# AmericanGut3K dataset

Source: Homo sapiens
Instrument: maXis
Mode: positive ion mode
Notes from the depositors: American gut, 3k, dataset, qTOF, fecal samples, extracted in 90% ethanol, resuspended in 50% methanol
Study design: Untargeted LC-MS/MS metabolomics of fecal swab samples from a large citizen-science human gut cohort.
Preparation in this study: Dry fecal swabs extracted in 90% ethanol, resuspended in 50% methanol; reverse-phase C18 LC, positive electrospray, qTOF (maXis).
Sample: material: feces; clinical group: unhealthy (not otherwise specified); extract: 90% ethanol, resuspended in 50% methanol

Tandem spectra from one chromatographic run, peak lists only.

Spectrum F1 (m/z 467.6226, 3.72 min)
80.055 14
89.060 100
102.066 15
103.038 9
124.081 15
133.085 92
144.077 14
146.095 13
155.098 12
166.088 22
177.113 52
181.065 6
188.102 15
199.123 16
210.117 17
215.133 8
221.137 21
232.134 6

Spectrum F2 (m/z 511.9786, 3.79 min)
89.059 61
102.069 11
124.080 23
133.085 100
134.087 7
151.062 9
155.097 15
166.090 26
168.110 8
177.110 59
188.100 9
199.123 11
210.119 8
215.126 11
219.115 7
221.136 13
232.127 11
254.142 13

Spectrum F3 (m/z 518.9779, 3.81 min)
80.053 15
89.058 100
124.080 15
133.084 96
144.075 11
146.092 10
155.099 21
166.090 24
177.111 78
188.102 24
190.121 11
199.123 20
210.116 11
221.138 20
232.127 9
254.141 15
265.166 9
271.173 10

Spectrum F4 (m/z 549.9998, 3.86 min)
80.054 15
89.059 100
102.066 12
117.088 7
124.078 13
133.085 86
134.089 15
146.092 17
155.099 36
166.092 13
168.107 8
177.111 78
188.104 10
199.124 14
221.137 21
232.126 6
243.151 7
265.159 10

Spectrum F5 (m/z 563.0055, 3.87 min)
80.055 18
89.058 99
102.065 17
117.092 17
124.079 18
133.085 100
144.077 17
146.092 27
155.100 27
166.091 31
177.113 50
188.100 17
199.095 18
199.128 30
221.139 41
232.129 19
243.150 20
287.179 17

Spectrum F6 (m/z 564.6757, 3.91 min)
80.056 14
86.912 16
87.045 23
89.058 86
102.065 20
103.039 21
124.081 22
133.085 100
146.088 21
155.099 55
166.090 20
168.106 18
177.079 13
177.114 51
199.127 25
221.141 37
415.254 13
561.336 13

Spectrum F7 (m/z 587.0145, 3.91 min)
80.056 12
87.041 18
89.058 68
124.081 34
133.085 100
146.090 15
168.108 14
175.093 11
177.111 56
178.115 13
199.128 15
215.126 12
221.138 34
243.152 24
257.821 11
265.160 11
276.160 14
558.012 12

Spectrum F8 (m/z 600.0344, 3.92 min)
80.053 19
89.058 67
90.062 21
124.078 45
133.085 97
144.076 42
155.103 20
166.089 16
177.111 100
188.105 21
210.111 22
215.128 30
221.138 37
232.129 21
243.152 36
254.137 19
283.174 18
592.344 23

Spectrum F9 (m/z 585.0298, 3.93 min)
89.059 100
103.037 13
117.092 9
124.079 16
133.083 68
146.089 10
147.064 10
166.090 28
168.113 9
177.108 37
188.099 12
210.113 12
217.109 10
221.134 15
243.152 14
265.164 18
272.156 9
349.062 8

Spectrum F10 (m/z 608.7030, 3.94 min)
87.045 22
89.058 75
90.062 14
103.034 13
133.084 100
146.095 19
155.098 23
168.104 17
177.113 59
180.099 61
199.122 16
243.153 18
257.127 21
265.161 25
271.169 14
303.127 18
303.170 14
353.212 14

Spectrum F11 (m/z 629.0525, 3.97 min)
89.059 67
103.037 15
133.085 100
146.089 14
155.100 16
164.048 15
166.088 17
177.109 29
181.096 32
199.124 15
203.134 15
210.110 13
221.136 32
232.129 14
243.154 15
291.166 29
324.191 16
327.194 13

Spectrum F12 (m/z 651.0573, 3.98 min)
89.058 39
90.060 16
102.059 18
131.069 22
133.085 100
160.050 22
166.085 20
175.097 18
177.112 38
195.102 23
221.140 40
232.130 22
254.135 25
265.164 17
315.122 16
463.264 16
584.581 15
648.348 21

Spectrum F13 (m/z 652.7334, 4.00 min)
89.058 100
91.054 13
117.090 20
124.079 32
131.069 14
133.085 67
166.089 13
168.104 13
177.112 43
190.114 15
199.124 27
221.133 36
243.148 22
298.173 23
397.240 14
613.358 14
650.027 16
650.346 18

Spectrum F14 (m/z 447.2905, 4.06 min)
128.071 3
133.085 2
210.112 2
235.158 2
239.148 2
403.138 1
414.698 1
428.314 45
429.323 14
430.339 1
447.293 100

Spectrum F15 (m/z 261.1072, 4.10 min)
88.076 7
139.070 9
146.068 5
161.095 7
191.036 7
197.976 7
203.104 7
205.097 12
205.149 10
207.005 8
216.090 7
230.109 14
244.112 6
261.108 100

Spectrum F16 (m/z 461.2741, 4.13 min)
77.058 10
89.058 19
103.041 11
124.081 15
133.088 19
155.059 11
164.144 13
215.130 13
271.203 17
281.224 10
293.086 13
348.196 11
362.188 10
389.250 16
390.258 18
455.174 13
458.721 12
461.272 100

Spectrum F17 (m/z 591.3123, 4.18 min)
80.056 15
89.059 9
133.088 14
146.086 8
177.116 9
221.137 7
227.129 9
239.116 7
252.156 7
299.139 32
300.140 15
318.161 8
431.339 8
466.233 71
512.335 19
588.342 13
589.319 14
591.318 100

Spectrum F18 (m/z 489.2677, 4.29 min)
125.098 15
151.115 14
161.132 19
235.063 15
269.192 18
379.267 23
383.289 19
408.296 18
412.316 23
426.298 55
430.338 18
431.334 22
441.303 16
477.781 15
486.242 16
486.317 59
487.317 27
489.266 100

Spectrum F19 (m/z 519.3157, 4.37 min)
87.043 9
89.061 12
93.070 6
130.042 7
229.152 12
230.164 13
252.089 6
262.843 8
292.063 6
312.847 7
383.263 7
410.717 7
420.328 7
447.295 12
481.293 8
503.321 7
517.297 20
519.311 100

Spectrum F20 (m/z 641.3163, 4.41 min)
225.096 17
257.127 16
298.678 16
301.152 65
328.143 18
429.142 23
429.171 34
431.182 35
452.207 16
498.242 14
516.234 100
517.207 25
517.245 33
638.383 18
638.871 18
639.303 15
639.333 17
641.324 43

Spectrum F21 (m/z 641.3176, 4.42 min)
124.075 9
133.085 17
227.127 8
242.140 12
255.145 14
269.137 8
284.152 13
301.153 52
328.146 15
329.146 12
429.166 31
430.174 8
431.184 26
516.239 100
517.235 44
518.237 8
583.367 8
641.317 100

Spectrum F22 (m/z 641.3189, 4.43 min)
133.084 6
159.084 5
213.102 5
241.135 7
257.128 11
301.157 29
302.152 6
305.178 5
329.147 11
401.171 7
429.168 20
430.165 14
431.180 17
432.179 5
516.233 100
517.232 31
560.556 5
641.314 56

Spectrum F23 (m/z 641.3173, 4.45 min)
126.091 17
133.084 12
164.095 12
227.117 18
257.125 23
269.126 11
275.142 22
301.153 54
302.158 17
413.166 11
416.238 12
429.169 51
430.163 12
431.182 24
516.227 100
517.239 21
613.642 11
641.317 54

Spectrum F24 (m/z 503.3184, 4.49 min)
89.059 14
125.060 7
133.081 8
246.737 9
283.894 7
347.159 8
442.290 15
454.355 8
459.155 7
461.813 8
479.233 9
484.363 11
490.186 8
494.234 11
500.300 8
501.301 12
501.394 8
503.318 100

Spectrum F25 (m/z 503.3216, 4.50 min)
133.086 16
139.081 10
146.076 12
210.110 11
218.061 11
243.134 12
271.207 23
273.126 13
367.198 10
369.247 11
413.269 12
440.290 15
442.290 12
443.299 18
485.315 10
501.294 11
501.772 10
503.319 100

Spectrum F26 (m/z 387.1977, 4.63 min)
83.051 9
113.060 9
158.123 9
162.048 11
169.083 9
193.103 9
207.135 13
225.120 8
261.178 10
277.047 8
332.164 8
339.185 10
358.956 19
372.186 10
372.213 10
385.138 8
385.238 14
387.199 100

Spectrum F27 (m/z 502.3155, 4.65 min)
133.085 10
141.093 8
161.129 9
233.025 8
271.203 36
272.209 7
341.778 8
383.847 8
386.906 8
428.679 8
432.309 9
439.324 9
442.299 53
443.300 18
450.779 8
469.333 10
475.701 8
502.318 100

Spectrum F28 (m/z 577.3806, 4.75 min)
119.084 38
124.079 25
133.085 28
145.106 27
188.077 28
208.107 23
215.125 47
243.095 24
243.161 33
268.129 25
325.218 25
425.773 27
505.336 100
507.347 35
546.662 32
553.901 29
561.065 32
574.989 26

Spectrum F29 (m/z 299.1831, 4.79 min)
95.087 13
130.062 6
133.092 8
149.130 8
151.074 7
163.146 11
172.124 6
177.109 9
188.011 7
194.875 9
217.135 9
239.151 6
245.196 8
256.989 8
262.231 10
265.209 7
273.142 10
299.182 100

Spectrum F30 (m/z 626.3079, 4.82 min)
212.915 3
227.927 3
247.930 3
289.945 3
345.186 3
393.969 3
470.272 5
478.986 4
541.009 7
559.013 4
595.350 6
622.030 11
623.031 100
624.035 23

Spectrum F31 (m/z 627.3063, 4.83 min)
268.731 7
291.081 12
291.938 8
299.259 7
300.261 14
345.180 25
346.174 20
425.107 9
470.266 21
471.263 13
533.177 8
536.157 8
595.347 35
596.351 9
623.036 8
623.911 10
624.035 100
625.034 32

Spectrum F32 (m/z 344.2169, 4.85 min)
117.954 38
146.058 30
147.050 32
147.115 30
172.037 33
187.082 33
193.101 49
194.101 46
195.134 49
197.114 32
198.012 51
206.072 36
213.082 42
228.870 29
231.985 29
247.141 36
319.668 29
344.212 100

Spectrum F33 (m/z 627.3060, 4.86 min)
241.177 8
271.140 6
299.251 7
313.961 6
345.181 12
363.105 7
468.242 6
470.263 19
471.266 12
532.176 13
534.173 18
536.166 7
595.350 45
596.348 9
597.350 6
623.042 6
624.033 100
625.035 27

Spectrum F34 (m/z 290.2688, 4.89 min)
86.058 6
97.100 5
122.078 4
126.025 5
225.169 5
228.226 4
242.101 5
242.242 14
243.245 5
245.186 7
246.242 4
288.255 3
290.271 100

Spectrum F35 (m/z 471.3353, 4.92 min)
89.058 6
147.123 3
161.127 4
162.173 3
171.138 100
172.139 8
298.251 3
303.217 3
319.132 3
371.239 3
407.121 3
447.167 4
453.307 19
471.336 6

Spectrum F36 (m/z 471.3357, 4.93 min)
81.077 3
89.055 6
110.070 4
133.087 8
142.124 4
151.097 4
171.136 100
172.147 14
177.117 4
199.114 3
201.172 5
271.122 3
303.211 4
347.244 4
409.130 4
453.304 18
454.315 11
471.332 3

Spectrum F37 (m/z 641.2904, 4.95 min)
116.068 9
124.079 14
131.062 11
155.005 9
166.086 19
175.101 14
206.119 10
229.137 15
312.252 11
323.147 13
343.128 100
344.135 19
351.713 10
392.274 9
395.913 15
557.262 9
620.191 14
638.806 9

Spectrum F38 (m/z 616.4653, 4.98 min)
175.126 66
212.917 96
229.918 61
243.943 74
245.934 100
246.919 51
267.940 46
274.935 58
287.942 61
289.942 47
321.149 52
331.957 46
393.968 77
455.987 59
475.998 78
540.002 66
558.013 61
616.473 100

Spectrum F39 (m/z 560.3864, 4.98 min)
89.060 17
134.086 6
171.137 100
172.145 11
174.117 4
177.109 7
212.243 4
239.189 5
256.170 5
289.218 4
299.260 13
303.187 4
303.214 4
419.228 5
541.352 15
542.355 7
558.384 37
560.383 8

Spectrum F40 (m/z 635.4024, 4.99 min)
87.043 13
133.079 11
135.120 11
166.093 14
177.112 18
179.084 14
214.140 12
216.151 12
311.274 13
321.147 23
355.199 12
420.251 17
439.186 15
503.592 13
563.382 61
564.379 38
577.162 12
635.400 100

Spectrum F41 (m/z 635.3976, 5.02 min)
84.088 10
99.985 11
100.075 10
177.114 11
235.979 10
321.150 28
321.190 11
329.868 14
425.275 13
442.832 10
563.378 59
564.379 23
608.325 12
614.767 11
624.875 11
632.345 11
632.867 11
635.399 100

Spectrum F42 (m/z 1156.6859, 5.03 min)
171.075 11
282.193 9
296.815 7
327.179 10
339.212 11
356.221 10
425.242 24
443.250 9
488.268 8
489.263 11
537.239 7
538.327 22
556.338 14
601.356 12
669.424 12
722.476 9
945.519 17
1156.689 100

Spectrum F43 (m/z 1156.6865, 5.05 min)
184.172 23
232.094 11
317.190 21
338.216 11
406.239 13
425.239 27
488.266 22
517.308 13
538.335 29
556.342 18
669.419 27
752.461 16
753.473 19
858.513 14
945.532 36
947.524 11
1138.700 12
1156.687 100

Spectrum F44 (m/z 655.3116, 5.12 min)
187.070 11
201.129 14
221.132 11
232.122 13
265.234 14
325.276 12
326.279 23
337.166 13
343.128 100
344.137 52
357.142 95
358.146 20
381.699 12
385.710 13
612.281 17
615.987 15
635.380 14
653.357 14

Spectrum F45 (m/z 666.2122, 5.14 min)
133.085 18
177.110 13
265.150 12
335.165 34
339.162 12
339.291 14
353.173 11
355.192 10
357.146 43
432.885 10
527.169 11
575.164 10
648.204 43
650.208 56
651.204 18
651.244 12
663.445 15
666.210 100

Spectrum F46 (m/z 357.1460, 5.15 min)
121.103 9
151.115 8
165.051 6
168.021 7
182.061 11
205.104 8
236.077 6
250.183 6
259.211 8
260.219 7
295.224 6
314.173 8
324.222 11
326.795 7
332.195 15
337.104 5
339.022 10
357.144 100

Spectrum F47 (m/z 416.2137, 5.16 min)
107.084 5
119.085 100
120.084 6
135.079 19
391.145 3
414.330 3

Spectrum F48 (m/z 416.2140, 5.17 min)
119.085 100
120.088 12
133.064 4
135.080 13
136.082 4
147.065 4
281.135 6
416.211 3

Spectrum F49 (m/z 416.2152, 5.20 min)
119.085 100
120.088 16
133.064 4
135.079 18

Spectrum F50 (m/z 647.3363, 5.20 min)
89.057 10
109.949 11
133.084 15
169.087 10
177.110 10
183.110 9
275.122 8
313.270 9
335.163 100
336.159 19
353.173 24
402.235 10
603.288 9
623.286 8
640.422 10
644.036 20
645.245 11
645.273 11

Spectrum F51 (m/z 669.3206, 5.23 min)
83.048 5
89.062 6
109.101 6
111.059 5
218.169 5
235.790 5
250.145 5
267.184 5
357.094 7
357.148 100
358.150 15
453.369 5
489.360 7
571.361 11
649.214 7
666.213 8
666.407 8
667.210 6

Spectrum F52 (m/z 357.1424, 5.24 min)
121.064 7
131.088 5
146.993 7
157.035 5
160.005 7
228.134 5
231.113 5
245.982 8
268.901 7
280.917 5
282.095 5
288.258 6
300.068 6
331.192 9
332.183 7
350.008 10
355.128 7
357.145 100

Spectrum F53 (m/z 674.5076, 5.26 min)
117.090 99
123.079 47
131.067 67
144.079 25
175.133 34
207.109 28
222.031 29
233.172 25
281.176 28
327.217 33
344.248 25
357.143 72
358.151 77
359.707 33
605.225 28
659.392 28
671.384 45
674.510 100

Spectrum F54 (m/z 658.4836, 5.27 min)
117.090 100
159.146 15
175.129 59
233.148 10
233.176 33
234.158 14
234.176 13
290.148 11
291.221 24
293.213 16
331.220 11
343.125 23
357.144 26
407.306 12
466.344 11
495.869 13
655.358 11
656.172 11

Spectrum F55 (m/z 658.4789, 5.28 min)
102.098 20
115.076 13
117.091 100
175.133 41
217.178 11
233.172 53
234.177 12
279.230 17
291.217 39
313.281 10
314.275 10
330.202 13
349.262 24
617.944 13
618.198 10
619.305 13
655.330 16
658.481 15

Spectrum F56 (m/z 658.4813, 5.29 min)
117.090 100
118.095 13
125.064 10
134.089 9
175.131 64
176.132 17
199.134 10
233.171 61
291.205 10
349.185 9
349.251 20
407.295 11
452.256 9
513.299 10
656.083 9
656.297 11
656.340 12
658.473 9

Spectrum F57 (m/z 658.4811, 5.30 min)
115.077 9
117.090 100
124.081 7
133.084 13
175.107 9
175.132 55
176.135 8
233.176 60
265.159 8
291.229 8
292.221 9
335.164 14
349.259 20
367.276 10
407.300 10
433.231 10
453.240 7
483.351 10

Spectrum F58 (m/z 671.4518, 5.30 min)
115.073 7
131.067 5
167.092 5
189.113 7
213.058 5
221.143 5
227.181 5
233.137 5
233.177 4
265.132 5
335.255 4
357.148 100
358.149 17
359.139 9
375.160 11
635.932 5
657.484 7
662.044 4

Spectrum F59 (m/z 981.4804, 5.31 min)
121.064 6
133.088 4
149.096 6
159.082 4
183.117 4
187.110 7
207.062 5
227.141 4
335.159 14
353.177 4
357.145 100
358.145 23
451.250 4
492.303 4
670.344 5
670.387 5
823.937 4
923.840 5

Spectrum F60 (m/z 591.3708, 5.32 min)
97.103 8
109.100 14
125.092 8
161.095 8
177.111 10
189.169 10
216.089 10
223.150 9
271.164 8
313.731 9
328.193 9
353.203 9
545.363 12
573.358 9
579.271 8
583.347 10
588.407 11
591.373 100

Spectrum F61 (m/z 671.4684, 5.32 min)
117.089 15
131.071 10
133.082 8
189.109 8
199.041 6
208.126 6
221.143 8
337.186 6
339.039 6
357.146 100
358.153 21
359.149 36
646.635 7
657.476 6
665.830 6
666.376 7
668.855 7
669.273 7

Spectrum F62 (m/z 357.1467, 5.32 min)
97.101 6
117.055 5
132.100 7
163.077 7
177.169 8
217.186 7
239.150 9
245.151 5
252.102 5
258.109 7
285.995 5
315.177 9
332.211 6
333.205 6
334.161 4
338.015 4
355.148 5
357.144 100

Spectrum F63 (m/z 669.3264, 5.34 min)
80.054 5
89.036 4
89.054 4
131.065 12
304.202 5
314.862 5
335.163 4
337.168 5
340.287 8
357.054 5
357.145 100
358.151 15
359.141 15
484.285 5
565.329 4
659.737 4
661.593 5
667.354 6

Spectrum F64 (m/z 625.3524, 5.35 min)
245.936 4
331.953 4
393.971 5
477.990 4
540.006 10
558.018 4
622.028 100
623.031 25

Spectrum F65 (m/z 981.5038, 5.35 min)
81.030 7
145.100 6
151.078 7
163.145 7
167.105 6
254.160 7
335.157 11
336.174 7
357.145 100
358.146 17
359.143 13
375.154 6
615.350 6
647.345 7
648.346 9
669.320 19
670.283 6
670.322 5

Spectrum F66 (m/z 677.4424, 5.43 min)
85.071 6
89.057 9
119.084 10
177.110 6
199.139 7
221.147 13
329.185 7
349.180 43
350.185 14
368.194 6
401.416 7
407.754 6
409.243 7
523.334 6
525.292 7
531.960 6
653.378 8
677.446 100

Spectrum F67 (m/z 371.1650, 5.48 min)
77.004 5
97.102 6
109.086 7
186.033 9
264.078 7
267.041 5
268.172 7
289.155 4
313.726 5
327.998 5
328.201 4
339.744 4
349.008 6
369.235 5
371.161 100

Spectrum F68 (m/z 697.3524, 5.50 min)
107.085 9
123.121 8
171.046 9
199.126 8
232.088 9
335.168 11
337.197 8
339.681 8
357.151 16
361.223 9
371.162 100
372.167 36
373.147 8
394.214 13
512.881 10
640.339 9
681.964 9
694.990 11

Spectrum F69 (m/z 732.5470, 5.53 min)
117.092 23
119.080 22
131.069 27
175.129 27
247.158 20
338.933 22
383.148 21
383.268 18
392.228 18
401.180 21
419.177 31
502.502 21
537.263 31
693.060 19
693.943 18
715.509 18
729.389 27
732.552 100

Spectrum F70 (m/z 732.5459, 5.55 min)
117.091 33
131.071 51
151.153 15
175.093 15
233.162 13
247.125 16
291.222 16
297.244 14
349.259 20
371.161 19
373.960 15
379.246 14
413.252 13
419.189 15
541.389 19
579.792 14
729.401 17
732.553 100

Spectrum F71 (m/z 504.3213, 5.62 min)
119.086 6
135.115 4
145.102 5
169.013 3
199.166 4
201.162 7
285.177 5
307.265 4
331.170 5
383.240 4
433.196 5
435.142 4
440.151 5
442.157 4
451.207 6
458.164 9
502.368 4
504.324 100

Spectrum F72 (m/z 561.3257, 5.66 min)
123.118 9
137.093 11
188.105 8
201.161 10
259.211 8
261.176 7
285.275 7
313.275 7
385.979 8
457.283 7
502.275 8
510.831 8
512.823 7
513.339 8
515.329 20
521.416 7
532.324 7
561.325 100

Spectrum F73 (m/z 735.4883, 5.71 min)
80.054 8
121.100 7
133.085 16
163.107 8
201.165 9
221.134 10
225.181 7
265.159 8
297.158 7
322.201 7
365.144 9
371.160 20
385.185 13
515.573 10
582.819 10
613.339 9
732.502 7
735.483 100

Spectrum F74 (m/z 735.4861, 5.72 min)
133.085 12
147.114 12
177.111 9
197.170 7
262.188 7
325.238 8
350.688 7
371.171 19
372.167 10
419.183 8
433.261 8
499.286 8
616.315 7
621.194 10
678.885 6
732.524 7
733.362 18
735.486 100
